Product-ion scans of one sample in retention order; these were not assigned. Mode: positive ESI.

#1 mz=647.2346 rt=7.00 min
strong (>30%): 497.1819 556.1955
medium (5-30%): 496.1731 569.2028 629.2255
weak (<5%): 524.2013 541.1701

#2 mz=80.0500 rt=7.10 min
strong (>30%): 53.0029 80.0500
medium (5-30%): 53.9981

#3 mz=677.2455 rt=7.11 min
strong (>30%): 513.1772 572.1910
medium (5-30%): 484.1382 523.1871 551.1904 567.1848 595.1808 609.1971 627.2104 645.2178

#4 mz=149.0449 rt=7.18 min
strong (>30%): 73.0473 91.0579 93.0372 121.0287 149.0445
medium (5-30%): 65.0392 75.0264

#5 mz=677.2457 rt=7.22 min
strong (>30%): 513.1768 523.1592 555.1868 572.1906
medium (5-30%): 86.0972 457.1879 484.1367 498.1536 551.1932 627.2113

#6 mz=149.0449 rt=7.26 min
strong (>30%): 73.0474 91.0578 93.0374 121.0288 149.0445
medium (5-30%): 65.0393 75.0266 109.0919

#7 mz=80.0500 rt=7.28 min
strong (>30%): 53.0029 80.0500
medium (5-30%): 53.9982
weak (<5%): 59.9351

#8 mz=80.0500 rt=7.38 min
strong (>30%): 53.0029 80.0500
medium (5-30%): 53.9981
weak (<5%): 53.9244

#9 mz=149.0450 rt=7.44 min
strong (>30%): 73.0473 75.0268 91.0579 93.0369 121.0284 149.0448
medium (5-30%): 65.0392 107.1275

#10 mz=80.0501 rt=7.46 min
strong (>30%): 53.0029 80.0500
medium (5-30%): 53.9982
weak (<5%): 76.0264

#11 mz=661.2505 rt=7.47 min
strong (>30%): 497.1821 556.1953
medium (5-30%): 496.1745 524.1658 569.2029 597.1999 629.2236
weak (<5%): 468.1779 541.1707 661.2449

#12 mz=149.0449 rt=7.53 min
strong (>30%): 73.0474 91.0578 93.0375 121.0288 149.0442
medium (5-30%): 65.0392 75.0267 121.0375

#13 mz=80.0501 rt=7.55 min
strong (>30%): 53.0029 80.0501
medium (5-30%): 53.9982
weak (<5%): 53.9955

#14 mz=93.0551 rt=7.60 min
strong (>30%): 57.0342
medium (5-30%): 75.0446 91.0545

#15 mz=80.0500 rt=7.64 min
strong (>30%): 53.0029 80.0500
medium (5-30%): 53.9982
weak (<5%): 76.0268

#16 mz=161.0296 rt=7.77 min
strong (>30%): 133.0346 133.0649 151.0451 161.0296
medium (5-30%): 103.0243 121.0347
weak (<5%): 85.0142 105.0706 119.0854 131.0188

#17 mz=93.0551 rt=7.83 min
strong (>30%): 57.0342
medium (5-30%): 53.0393 91.0014 91.0546

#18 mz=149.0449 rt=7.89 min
strong (>30%): 73.0473 75.0267 91.0578 93.0372 121.0289 149.0446
medium (5-30%): 65.0391 93.0541 97.1035

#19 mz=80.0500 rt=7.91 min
strong (>30%): 53.0029 80.0500
medium (5-30%): 53.9981
weak (<5%): 59.1241 66.5809

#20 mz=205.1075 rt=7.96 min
strong (>30%): 171.0140
medium (5-30%): 153.0031 155.0189 197.0661
weak (<5%): 179.0555

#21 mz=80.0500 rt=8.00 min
strong (>30%): 53.0029 80.0500
medium (5-30%): 53.9981
weak (<5%): 76.0272

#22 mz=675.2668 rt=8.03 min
strong (>30%): 497.1819 675.2657
medium (5-30%): 469.1518 483.1667 511.1932 556.1980 616.2198 643.2391 644.2455 657.2559

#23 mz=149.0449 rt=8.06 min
strong (>30%): 73.0473 75.0266 91.0579 93.0370 121.0288 149.0449
medium (5-30%): 65.0393

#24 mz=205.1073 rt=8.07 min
strong (>30%): 171.0139
medium (5-30%): 153.0036 155.0190 197.0660
weak (<5%): 103.9071 179.0553 194.0302

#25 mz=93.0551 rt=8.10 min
strong (>30%): 57.0342
medium (5-30%): 75.0443 91.0544

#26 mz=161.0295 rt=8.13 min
strong (>30%): 133.0347 133.0650 151.0452 161.0296
medium (5-30%): 103.0245 121.0347
weak (<5%): 105.0039 105.0702 131.0194 156.0502

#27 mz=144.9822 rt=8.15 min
strong (>30%): 121.9664
medium (5-30%): 62.9296 97.0079
weak (<5%): 88.0761 89.0800 120.9053

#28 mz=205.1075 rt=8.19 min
strong (>30%): 171.0139
medium (5-30%): 153.0029 155.0190 197.0659

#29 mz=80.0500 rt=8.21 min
strong (>30%): 53.0029 80.0500
medium (5-30%): 53.9982

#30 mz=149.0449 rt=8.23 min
strong (>30%): 73.0474 91.0581 93.0378 121.0289 149.0452
medium (5-30%): 65.0391 75.0267 121.0386 137.8507

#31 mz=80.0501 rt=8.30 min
strong (>30%): 53.0028 80.0500
medium (5-30%): 53.9981

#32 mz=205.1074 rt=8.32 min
strong (>30%): 171.0139
medium (5-30%): 153.0033 155.0191 197.0660
weak (<5%): 137.0090 179.0550 194.0298

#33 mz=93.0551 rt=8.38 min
strong (>30%): 57.0342
medium (5-30%): 53.0392 91.0013 91.0544

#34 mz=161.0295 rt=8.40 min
strong (>30%): 133.0346 151.0452 161.0294
medium (5-30%): 103.0243 121.0347 131.0189 133.0649
weak (<5%): 105.0035 105.0702 119.0858

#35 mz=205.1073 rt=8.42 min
strong (>30%): 171.0139
medium (5-30%): 153.0034 155.0189 197.0656
weak (<5%): 137.0091 179.0551

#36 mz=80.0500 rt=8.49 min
strong (>30%): 53.0029 80.0500
medium (5-30%): 53.9981
weak (<5%): 60.9959 76.0268

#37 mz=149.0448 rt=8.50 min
strong (>30%): 73.0474 91.0578 93.0374 121.0288 149.0445
medium (5-30%): 56.0518 65.0392 75.0266 121.0384

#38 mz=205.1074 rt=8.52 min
strong (>30%): 171.0139
medium (5-30%): 153.0032 155.0190 197.0658
weak (<5%): 137.0087 179.0551 194.0309

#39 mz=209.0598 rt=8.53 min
strong (>30%): 123.0234 135.0232 153.0333 173.0389 209.0598
medium (5-30%): 97.0078 133.0078 149.0390 158.0390 161.0379

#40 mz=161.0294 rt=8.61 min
strong (>30%): 133.0347 151.0452 161.0294
medium (5-30%): 103.0243 121.0346 133.0649
weak (<5%): 105.0034 115.0240 131.0188 156.0506

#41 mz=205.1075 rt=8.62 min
strong (>30%): 171.0140
medium (5-30%): 153.0032 155.0193 197.0662
weak (<5%): 179.0556

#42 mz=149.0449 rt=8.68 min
strong (>30%): 65.0391 73.0472 75.0267 91.0580 93.0368 121.0287 149.0446
medium (5-30%): 83.9129 111.0449 121.0385

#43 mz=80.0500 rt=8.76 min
strong (>30%): 53.0029 80.0500
medium (5-30%): 53.9981
weak (<5%): 53.0929 59.3117

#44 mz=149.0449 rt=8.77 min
strong (>30%): 73.0473 91.0578 93.0373 121.0284 149.0444
medium (5-30%): 65.0392 75.0266

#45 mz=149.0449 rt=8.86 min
strong (>30%): 73.0475 91.0579 93.0373 121.0286 149.0449
medium (5-30%): 65.0393 75.0265 121.0386

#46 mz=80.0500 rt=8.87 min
strong (>30%): 53.0029 80.0500
medium (5-30%): 53.9981
weak (<5%): 76.0054 76.0271

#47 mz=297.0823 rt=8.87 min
strong (>30%): 91.0577 266.9992 283.0309
medium (5-30%): 57.0705 67.0549 73.0474 81.0706 281.0519

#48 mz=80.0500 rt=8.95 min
strong (>30%): 53.0029 80.0500
medium (5-30%): 53.9980 76.0267

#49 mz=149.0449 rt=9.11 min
strong (>30%): 65.0391 73.0472 75.0268 91.0578 93.0367 121.0288 149.0452
medium (5-30%): 121.0385

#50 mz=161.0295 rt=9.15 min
strong (>30%): 133.0347 151.0453 161.0295
medium (5-30%): 103.0244 121.0350 133.0649
weak (<5%): 85.0140 105.0034 131.0190 156.0505

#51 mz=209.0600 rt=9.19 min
strong (>30%): 123.0237 135.0230 153.0330 173.0387 209.0600
medium (5-30%): 133.0074 161.0381 191.0489

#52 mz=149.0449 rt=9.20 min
strong (>30%): 73.0473 91.0579 93.0367 121.0289 149.0445
medium (5-30%): 65.0390 75.0268 93.0540 121.0385 135.9657

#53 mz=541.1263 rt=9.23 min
strong (>30%): 541.1268
medium (5-30%): 424.1047 452.1051 482.1143
weak (<5%): 63.9508 102.0933 137.9953 179.9241

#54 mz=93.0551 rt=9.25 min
strong (>30%): 57.0342
medium (5-30%): 53.0392 91.0545

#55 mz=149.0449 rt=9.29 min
strong (>30%): 73.0473 91.0578 93.0374 121.0290 149.0444
medium (5-30%): 65.0391 75.0266 104.0160 121.0384

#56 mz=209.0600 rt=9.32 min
strong (>30%): 123.0233 135.0231 153.0331 173.0384 209.0598
medium (5-30%): 133.0073 147.0231 161.0383 191.0484

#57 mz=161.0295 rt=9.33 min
strong (>30%): 133.0347 151.0451 161.0295
medium (5-30%): 103.0243 121.0347 133.0650
weak (<5%): 85.0141 105.0035 131.0190 156.0507

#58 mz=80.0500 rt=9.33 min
strong (>30%): 53.0029 80.0500
medium (5-30%): 53.9979
weak (<5%): 61.4315

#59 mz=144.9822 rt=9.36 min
strong (>30%): 121.9663
medium (5-30%): 62.9297 97.0080
weak (<5%): 70.0657 72.0450 74.0966 103.9558 144.9821

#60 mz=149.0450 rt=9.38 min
strong (>30%): 73.0472 91.0579 93.0377 121.0289 149.0446
medium (5-30%): 65.0391 75.0267 93.0431 121.0377 121.0658

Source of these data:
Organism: Synechococcus elongatus
MS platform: Q Exactive HF
Preparation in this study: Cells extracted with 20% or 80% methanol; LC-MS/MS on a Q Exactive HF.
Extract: 80% methanol
Strain: PCC 7942
Genotype: wild type
Data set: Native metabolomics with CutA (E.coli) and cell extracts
